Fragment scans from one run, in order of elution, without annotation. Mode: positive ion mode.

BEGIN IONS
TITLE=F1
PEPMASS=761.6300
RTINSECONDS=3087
97.0806 6
141.0276 5
184.0732 100
185.0762 14
209.7944 6
229.2123 6
252.9481 7
286.2356 7
324.9689 8
343.0033 6
394.2834 7
410.0017 5
429.8202 7
445.2790 6
522.8480 6
545.9307 7
577.8809 7
618.7520 6
623.0093 6
END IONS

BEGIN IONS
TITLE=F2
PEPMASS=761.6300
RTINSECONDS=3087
184.1974 100
299.1846 2
309.2498 1
336.4081 2
430.2688 6
431.5134 4
432.3789 4
451.5243 2
467.5627 3
499.7060 3
504.5685 3
506.3382 3
547.9105 1
559.9557 3
571.7323 6
575.7712 13
576.7521 79
577.8138 2
579.5935 4
586.7058 2
619.7172 8
620.7938 29
648.3782 3
684.9969 5
685.8820 3
690.5667 4
705.6534 2
707.5615 6
711.0854 8
743.9771 21
745.3315 3
753.3278 6
END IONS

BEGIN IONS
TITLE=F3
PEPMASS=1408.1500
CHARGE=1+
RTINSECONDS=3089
367.3344 1
685.8372 3
686.7946 3
703.7827 83
704.7769 100
705.7728 24
717.8110 3
718.8744 3
719.8753 1
886.8300 51
887.8949 78
888.8956 22
END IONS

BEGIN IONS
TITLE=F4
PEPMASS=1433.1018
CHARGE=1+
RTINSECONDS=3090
685.8545 2
686.7751 1
703.7952 64
704.8085 24
717.7444 3
730.7556 81
731.7605 34
744.7859 9
745.8685 4
833.9193 2
854.8556 1
887.0012 1
913.2332 9
913.8859 100
914.8737 48
END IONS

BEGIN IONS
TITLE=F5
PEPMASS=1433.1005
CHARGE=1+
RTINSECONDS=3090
685.8776 3
702.8704 2
703.7859 58
704.4146 2
717.7847 3
730.7379 81
731.8596 2
744.8011 10
815.8717 1
833.9250 1
854.8676 1
886.8916 2
912.1119 1
913.8318 100
914.5087 5
END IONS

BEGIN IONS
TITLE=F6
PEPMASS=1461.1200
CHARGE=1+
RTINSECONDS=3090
685.8864 2
686.8651 2
703.7916 42
704.7931 44
705.7960 8
717.8179 2
718.8651 2
730.7856 7
731.8011 3
744.8625 1
756.8013 56
757.7990 72
758.8036 18
770.8330 7
771.8870 8
772.8223 2
861.0093 2
881.8286 1
888.0411 2
939.8807 68
940.9010 100
941.8846 25
1401.4702 2
1402.5388 1
END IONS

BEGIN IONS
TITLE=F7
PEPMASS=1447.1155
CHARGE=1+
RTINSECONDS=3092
685.7422 1
690.7919 1
702.8508 1
703.7963 50
717.8466 4
744.7058 78
745.5802 1
756.8102 1
758.7987 10
868.8505 1
886.6700 1
926.2389 2
927.8152 100
928.4697 4
929.1456 1
END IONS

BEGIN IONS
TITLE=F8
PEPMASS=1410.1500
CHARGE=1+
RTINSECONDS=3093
98.9844 2
104.1070 2
124.9996 7
184.0731 100
185.0768 22
186.0774 12
187.0810 1
END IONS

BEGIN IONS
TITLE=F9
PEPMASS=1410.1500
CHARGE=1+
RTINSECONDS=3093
367.3387 1
685.8582 2
686.8357 3
687.8602 3
688.9082 2
703.8335 36
704.8427 98
705.8362 100
706.8095 49
707.8798 8
717.9226 1
718.9231 4
719.8763 3
720.8655 3
790.9796 1
808.9696 2
886.9521 16
887.9607 51
888.9343 82
889.9105 56
890.8943 10
END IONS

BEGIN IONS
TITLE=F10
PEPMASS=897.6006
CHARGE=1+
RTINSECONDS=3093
280.9470 8
283.3013 13
320.2992 15
411.4039 9
450.4868 22
509.5567 14
539.8730 8
561.7095 10
562.7388 10
579.1353 27
604.7885 17
627.8370 10
630.8097 16
638.0899 9
659.7964 8
672.6746 14
703.9080 21
712.8661 13
713.9331 10
724.6362 12
738.6062 9
742.0004 7
754.1272 17
756.8625 35
766.0071 11
777.2128 8
780.7948 59
784.7471 11
785.8767 27
798.9622 10
821.7372 25
838.2347 17
839.1559 10
866.3289 26
879.9169 100
880.8197 8
END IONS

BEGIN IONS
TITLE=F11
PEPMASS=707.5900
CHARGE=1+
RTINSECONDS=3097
104.1071 1
124.9995 4
127.0040 2
184.0732 100
185.0768 43
186.0775 49
187.0810 12
188.0818 2
END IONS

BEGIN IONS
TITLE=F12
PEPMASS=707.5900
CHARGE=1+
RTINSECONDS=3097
184.2039 100
185.1984 53
186.2107 42
648.8829 1
673.8695 2
688.1646 2
688.8253 21
689.9417 9
690.8627 1
END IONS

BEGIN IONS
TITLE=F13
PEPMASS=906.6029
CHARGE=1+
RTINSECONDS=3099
310.2046 32
314.1436 18
328.1904 25
341.1860 49
357.4372 38
429.3279 37
500.6852 11
595.9478 38
601.9170 36
604.0217 19
604.8725 20
605.8588 12
608.6544 12
613.8932 36
644.9638 12
653.0657 31
670.6415 11
695.8041 10
708.7407 13
721.6304 30
730.7244 14
772.9124 11
793.2198 13
794.1327 33
800.1337 38
806.5938 42
813.3993 17
820.9030 12
826.1171 27
847.0500 12
865.7128 19
871.0919 14
879.6636 65
888.9625 72
890.0054 100
890.6940 30
END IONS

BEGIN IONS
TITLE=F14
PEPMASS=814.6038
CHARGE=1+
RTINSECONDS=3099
184.1708 21
376.3972 2
463.5584 2
504.7426 3
524.6569 2
529.8719 2
530.6078 2
554.6132 2
576.6732 2
577.6276 2
619.5991 2
627.7638 6
628.8365 7
629.7645 100
641.7740 2
646.2114 2
658.9622 2
669.5322 2
674.6001 2
700.7871 2
702.9390 7
704.1060 2
716.8998 3
730.9320 2
738.8660 2
742.5164 3
751.2986 2
755.7494 4
756.8031 11
768.7465 2
771.4601 4
781.9850 3
782.8596 2
795.7262 2
797.0592 8
798.0864 2
END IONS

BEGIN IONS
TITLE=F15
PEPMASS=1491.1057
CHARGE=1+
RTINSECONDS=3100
520.5393 4
703.9000 46
704.7290 24
705.9203 26
707.6766 4
718.1671 4
719.6736 5
730.7869 7
733.8278 3
745.0326 6
745.9577 10
755.9073 3
757.8358 3
761.1483 3
775.3367 3
785.8832 3
786.8632 11
787.9379 31
788.8975 68
789.9941 10
790.8671 6
802.9448 4
826.9965 6
886.8579 10
893.2771 3
970.6028 17
971.8403 100
973.0074 44
983.8838 5
1127.7939 2
1138.6946 6
1247.6940 3
1432.5591 9
1433.4750 7
1447.6317 2
1473.9839 7
END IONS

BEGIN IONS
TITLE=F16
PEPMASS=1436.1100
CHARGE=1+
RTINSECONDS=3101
685.9932 1
686.8480 3
687.8326 1
703.8138 38
704.8481 64
705.8247 38
706.8062 7
717.8472 3
718.9128 3
719.9003 2
730.8109 39
731.8282 79
732.8091 59
733.7772 14
744.8372 5
745.8094 10
746.8484 8
747.8762 1
817.9261 1
833.8362 2
835.0647 2
836.0208 1
855.8041 2
856.8751 1
887.0292 1
888.0336 1
888.9698 1
913.9196 39
914.9353 99
915.9066 100
916.9863 23
1376.3782 3
1377.4246 1
1417.4308 1
END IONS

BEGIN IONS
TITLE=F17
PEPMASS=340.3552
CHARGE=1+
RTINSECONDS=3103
135.0243 5
138.1711 8
153.1204 5
165.1864 17
211.1879 8
212.2393 20
226.2299 12
266.2975 43
267.2688 10
325.1158 100
END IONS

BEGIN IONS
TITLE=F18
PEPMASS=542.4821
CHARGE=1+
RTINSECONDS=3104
273.2945 3
375.4027 2
412.6749 14
417.4899 2
426.5136 5
431.3675 8
468.7603 3
469.7252 3
475.5142 11
482.7143 2
483.7121 3
485.5400 7
486.5286 11
487.5050 100
497.6879 3
499.7184 3
508.0225 3
508.7180 3
524.7162 10
525.6561 51
526.5237 13
527.3275 4
END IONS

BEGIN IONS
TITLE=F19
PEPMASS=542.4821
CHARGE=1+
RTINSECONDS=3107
230.2338 2
234.1075 1
248.2453 3
297.3283 2
408.7383 2
411.6689 3
412.6782 3
426.4899 3
440.7217 2
443.8156 2
452.6539 2
454.5464 2
465.9269 2
466.8121 2
468.7434 3
479.6624 3
482.7365 3
484.7063 6
485.5532 18
486.4889 100
487.3396 5
495.5721 3
496.7868 3
498.5781 1
500.8520 2
506.6870 3
507.6567 8
508.6508 2
509.4940 2
512.7242 5
513.8278 1
514.7052 1
523.7145 6
524.6791 36
525.5392 23
526.2197 3
END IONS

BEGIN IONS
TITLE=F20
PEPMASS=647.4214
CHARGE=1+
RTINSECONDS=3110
479.2343 6
535.2968 55
591.3594 100
647.4222 88
END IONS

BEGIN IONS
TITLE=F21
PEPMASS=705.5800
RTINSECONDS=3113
124.9999 2
184.0731 100
185.0767 25
186.0775 12
END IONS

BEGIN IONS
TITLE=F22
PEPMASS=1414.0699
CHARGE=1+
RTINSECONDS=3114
706.7839 87
707.7410 100
708.7351 20
720.7821 12
721.7722 13
722.8142 3
792.9194 1
889.8186 4
890.8722 7
891.8425 2
1354.3397 4
1355.3552 2
END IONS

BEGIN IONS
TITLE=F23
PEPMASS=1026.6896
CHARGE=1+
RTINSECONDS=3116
522.7941 18
540.7551 100
541.9504 1
701.2804 2
702.7432 18
703.6455 1
864.8256 42
865.6028 2
915.0718 1
1009.1699 3
END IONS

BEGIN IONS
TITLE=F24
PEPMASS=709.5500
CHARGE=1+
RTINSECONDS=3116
184.1148 100
185.0864 32
186.1063 18
187.1431 1
END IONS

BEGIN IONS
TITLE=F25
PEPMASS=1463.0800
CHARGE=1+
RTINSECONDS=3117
706.7371 99
707.7324 29
708.5542 1
720.8030 13
721.8647 4
730.7821 3
731.7783 5
732.7664 5
756.7827 100
757.7811 41
758.8500 1
770.7965 15
771.7979 5
791.8723 1
830.8199 1
889.8380 6
890.8536 2
939.9055 6
940.8944 3
1403.3507 5
1404.4359 4
END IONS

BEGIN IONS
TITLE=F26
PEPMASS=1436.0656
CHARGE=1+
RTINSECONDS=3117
706.7647 84
707.7699 92
708.7516 26
720.7665 11
721.8040 13
722.8040 3
729.7927 2
730.7631 73
731.7576 100
732.7644 24
733.3903 2
744.7643 11
745.7443 13
746.7960 4
792.7299 2
816.8441 1
889.8597 4
890.9543 4
913.9242 6
914.8708 7
915.9424 1
1378.4121 10
1379.4204 5
END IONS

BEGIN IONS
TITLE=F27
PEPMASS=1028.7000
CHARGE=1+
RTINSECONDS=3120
522.9622 8
523.7703 25
524.6260 20
540.7500 55
541.6917 100
542.6930 82
543.5370 2
544.6118 1
589.8424 2
627.6656 2
702.8916 9
703.8287 22
704.7997 20
705.4142 3
716.9166 1
721.6445 1
768.9279 2
775.9537 2
843.9218 2
864.8868 9
865.9490 24
866.8719 57
867.7866 2
883.1332 1
888.2859 2
908.8849 1
916.1022 1
922.8896 2
952.8101 2
969.9644 1
973.4991 1
992.9216 1
1010.0775 2
1011.0432 14
1011.9116 2
1014.1570 1
END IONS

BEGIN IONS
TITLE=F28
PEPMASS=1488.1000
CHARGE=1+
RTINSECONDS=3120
706.7609 78
707.7982 5
720.8066 12
730.8380 6
731.7850 7
732.8289 2
744.8749 2
745.8928 2
756.8016 7
757.8160 9
758.8669 1
771.9045 3
780.9358 3
782.0175 5
782.8538 100
783.8120 4
784.9980 1
791.9858 1
796.8547 14
889.9222 6
965.8976 5
966.9890 1
968.0186 1
1428.7719 1
1429.5059 6
END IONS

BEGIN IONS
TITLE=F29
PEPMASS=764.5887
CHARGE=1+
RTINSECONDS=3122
304.0248 2
483.4601 1
578.7435 14
579.8029 9
580.7861 25
581.5494 2
582.6147 1
589.9359 1
624.7433 1
639.0759 1
667.6891 3
706.6578 6
707.7833 100
708.9276 1
722.2977 2
734.1304 1
747.9408 2
748.6699 1
END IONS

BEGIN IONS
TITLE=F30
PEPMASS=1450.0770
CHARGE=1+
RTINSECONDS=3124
706.7500 86
707.7502 2
720.7759 10
730.7589 1
744.7939 100
745.9080 2
758.8055 12
791.9152 1
829.9923 2
889.8755 5
927.8212 5
1391.2661 5
END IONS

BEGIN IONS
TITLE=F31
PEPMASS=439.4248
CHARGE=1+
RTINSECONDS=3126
115.1277 100
138.1759 2
140.1331 6
141.1259 3
154.1524 1
156.0247 2
171.1765 59
171.9610 2
185.1759 54
185.9241 2
199.2353 4
200.1901 29
201.0858 4
383.3831 3
END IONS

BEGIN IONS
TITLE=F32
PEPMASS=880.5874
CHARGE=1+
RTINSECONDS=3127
227.2463 70
309.3841 100
311.3788 11
391.8400 6
556.7855 12
582.5237 6
583.7131 7
595.4271 6
601.8765 10
603.8561 23
619.7043 9
623.7502 6
624.8339 10
629.7786 6
695.8079 13
704.9785 8
705.7247 7
749.9542 6
769.0627 31
786.8757 7
790.8086 12
799.8275 6
804.7399 8
806.1400 12
820.8170 9
821.7628 12
822.9761 8
824.6793 14
837.7583 7
841.0712 6
848.9288 18
850.9644 6
862.2528 19
863.0142 49
864.1122 7
865.9464 18
END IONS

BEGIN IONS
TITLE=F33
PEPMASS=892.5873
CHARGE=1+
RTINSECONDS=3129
261.2469 21
308.3307 24
364.4383 22
415.4398 23
521.6349 23
575.8066 23
584.6655 21
599.6686 31
601.0251 39
603.9773 30
606.9688 25
631.7486 37
647.5526 25
652.5327 25
706.8184 59
707.8469 35
724.7540 53
732.1880 26
742.6985 30
759.0184 31
774.7966 32
780.8967 25
798.9958 26
801.1213 23
808.0648 23
816.9080 39
833.1582 64
834.2924 27
835.1243 50
846.9633 28
848.9559 29
856.1143 31
860.9298 61
874.2523 73
875.3240 100
875.9923 33
END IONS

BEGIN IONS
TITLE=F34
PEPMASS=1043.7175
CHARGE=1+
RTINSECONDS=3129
317.3735 7
430.2682 8
440.4077 10
487.4409 7
575.6167 5
627.8013 10
633.9437 5
660.5692 5
672.2163 9
689.6724 4
706.9626 5
708.7449 5
715.6187 8
717.8596 5
729.4906 7
730.8586 100
744.8810 5
753.8726 8
820.2144 5
823.0029 6
838.8818 5
843.6367 5
903.9677 5
905.0101 5
930.9772 9
932.0558 8
978.3383 7
984.1444 11
986.0587 7
988.0811 5
990.0814 5
998.0747 8
1007.9374 7
1012.0569 13
1019.2465 17
1026.1611 21
END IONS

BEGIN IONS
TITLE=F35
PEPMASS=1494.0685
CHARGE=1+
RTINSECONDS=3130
706.8126 99
707.8333 72
708.8579 37
709.8183 24
720.8468 11
721.8643 9
730.6100 11
731.7878 33
764.0575 10
769.9702 8
778.1031 14
782.8868 12
783.9568 25
784.8947 21
785.9211 49
786.9236 100
787.8218 58
788.9121 89
798.9650 7
800.9478 19
801.8766 35
802.9141 33
827.7151 16
846.8627 8
890.8391 13
891.9276 17
911.1414 6
968.5161 11
972.0400 9
973.9570 9
1002.8518 9
1147.4908 13
1342.4949 12
1434.4961 16
1441.5823 18
1475.5420 16
END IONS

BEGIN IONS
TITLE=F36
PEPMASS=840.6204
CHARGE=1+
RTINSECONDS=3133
184.0923 52
280.0401 6
309.3421 59
310.3842 6
441.4521 3
476.4919 4
477.7079 3
544.4211 6
547.1361 3
556.6136 7
563.9886 4
585.6638 5
603.7353 6
653.7851 5
654.9064 17
655.8892 100
685.6898 3
706.7628 9
707.8080 26
708.7528 27
709.7971 78
712.8528 3
727.9502 8
728.8184 10
742.8519 8
760.6646 5
766.7264 5
779.8331 3
780.9175 7
782.7191 30
796.7910 3
800.3247 3
808.8834 6
822.9067 30
823.8370 5
828.9613 3
END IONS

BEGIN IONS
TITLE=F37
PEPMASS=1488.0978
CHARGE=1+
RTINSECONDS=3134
706.7899 70
707.7833 66
708.7681 13
720.7869 9
721.8099 10
722.8015 2
728.8663 3
744.9088 1
782.8545 79
783.8211 100
784.8288 26
791.8898 1
792.9344 1
796.8646 10
797.8499 14
798.8357 3
868.2781 1
889.8800 3
890.9290 3
965.9568 3
966.9551 5
967.8628 1
1430.4658 6
1431.3817 3
END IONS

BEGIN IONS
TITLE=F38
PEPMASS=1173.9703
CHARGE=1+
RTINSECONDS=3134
255.2379 19
372.4523 5
414.4450 5
490.3469 9
512.3392 40
544.3542 18
568.8079 13
596.6542 20
706.6644 64
707.8971 36
753.6072 21
799.7151 7
807.2812 8
809.8873 34
816.3082 30
836.7887 22
888.0985 5
900.1433 22
961.8174 30
991.5106 10
992.2926 9
1021.1831 19
1033.3242 32
1062.2505 20
1063.1844 100
1073.2528 6
1085.2527 37
1100.0801 20
1107.3733 15
1115.3291 14
1141.5074 19
1143.0348 7
1150.0535 30
1157.2786 10
END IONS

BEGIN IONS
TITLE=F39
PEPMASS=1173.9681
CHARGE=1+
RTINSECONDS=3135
308.2924 25
309.6681 13
390.6761 10
549.4263 7
571.4462 30
586.6754 8
597.4450 33
662.1469 4
668.9181 34
688.8583 29
706.7622 25
787.7064 29
791.5105 40
821.9495 33
845.9785 9
934.0297 24
982.4512 55
1028.9343 15
1032.2943 17
1039.8630 18
1076.0425 17
1083.2505 6
1087.8575 12
1101.0970 75
1142.2928 16
1153.9724 25
1156.3510 100
END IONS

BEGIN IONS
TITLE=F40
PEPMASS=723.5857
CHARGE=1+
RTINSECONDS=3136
102.0915 9
123.1168 5
124.9998 1
162.0761 1
184.0733 72
184.1694 26
185.0770 6
202.1072 6
283.2631 4
302.1963 20
324.2171 2
340.3211 91
366.3366 5
422.3994 3
424.3068 2
467.3479 2
583.4677 6
623.4991 24
723.5883 100
END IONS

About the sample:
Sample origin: Homo sapiens
MS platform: LTQ Orbitrap Velos
Study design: Lipidomics of primary human airway epithelial cells infected with icMERS-CoV or mock-infected, sampled over a 0-48 h time course. The study asks how the host lipid profile changes during coronavirus infection.
Treatment: mock infection
Material: primary human airway epithelial cells
Method: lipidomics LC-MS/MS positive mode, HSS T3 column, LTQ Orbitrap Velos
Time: 48 h
Dataset: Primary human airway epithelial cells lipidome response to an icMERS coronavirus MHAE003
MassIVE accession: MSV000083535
